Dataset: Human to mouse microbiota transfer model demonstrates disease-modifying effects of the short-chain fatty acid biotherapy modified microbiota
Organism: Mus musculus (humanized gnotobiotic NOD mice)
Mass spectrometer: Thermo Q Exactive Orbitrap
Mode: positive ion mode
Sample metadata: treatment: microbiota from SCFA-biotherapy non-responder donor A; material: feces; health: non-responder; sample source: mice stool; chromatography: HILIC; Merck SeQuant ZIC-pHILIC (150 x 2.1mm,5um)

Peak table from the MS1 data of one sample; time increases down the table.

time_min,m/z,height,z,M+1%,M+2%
7.65,368.2914,2.2e6,-,-,-
7.65,330.2644,2.1e6,-,-,-
7.65,301.1190,2.1e6,-,-,-
7.65,327.1077,2.1e6,-,-,-
7.65,320.1127,2.0e6,-,-,-
7.65,432.3326,2.0e6,-,-,-
7.65,212.1286,2.0e6,-,-,-
7.65,355.1862,2.0e6,-,-,-
7.65,349.1760,2.0e6,-,-,-
7.65,437.1929,2.0e6,-,-,-
7.65,452.1915,2.0e6,-,-,-
7.65,393.1670,2.0e6,-,-,-
7.65,298.0965,1.9e6,-,-,-
7.65,248.1286,1.9e6,-,-,-
7.65,435.2230,1.8e6,-,-,-
7.65,198.1132,1.8e6,-,-,-
7.65,450.2266,1.8e6,-,-,-
7.65,318.1341,1.8e6,-,-,-
7.65,302.1033,1.8e6,-,-,-
7.65,378.1557,1.8e6,-,-,-
7.65,317.1505,1.8e6,-,-,-
7.65,345.1450,1.7e6,-,-,-
7.65,273.1225,1.7e6,-,-,-
7.65,287.1974,1.7e6,-,-,-
7.65,359.2303,1.7e6,-,-,-
7.65,470.2016,1.7e6,-,-,-
7.65,327.1922,1.7e6,-,-,-
7.65,377.1352,1.6e6,-,-,-
7.65,436.1608,1.6e6,-,-,-
7.65,410.1814,1.6e6,-,-,-
7.65,431.1826,1.5e6,-,-,-
7.65,316.2854,1.5e6,-,-,-
7.65,438.1770,1.5e6,-,-,-
7.65,419.1824,1.5e6,-,-,-
7.65,306.0978,1.4e6,-,-,-
7.65,379.1022,1.4e6,-,-,-
7.65,244.1550,1.4e6,-,-,-
7.65,234.1131,1.3e6,-,-,-
7.65,395.1821,1.3e6,-,-,-
7.65,381.1175,1.3e6,-,-,-
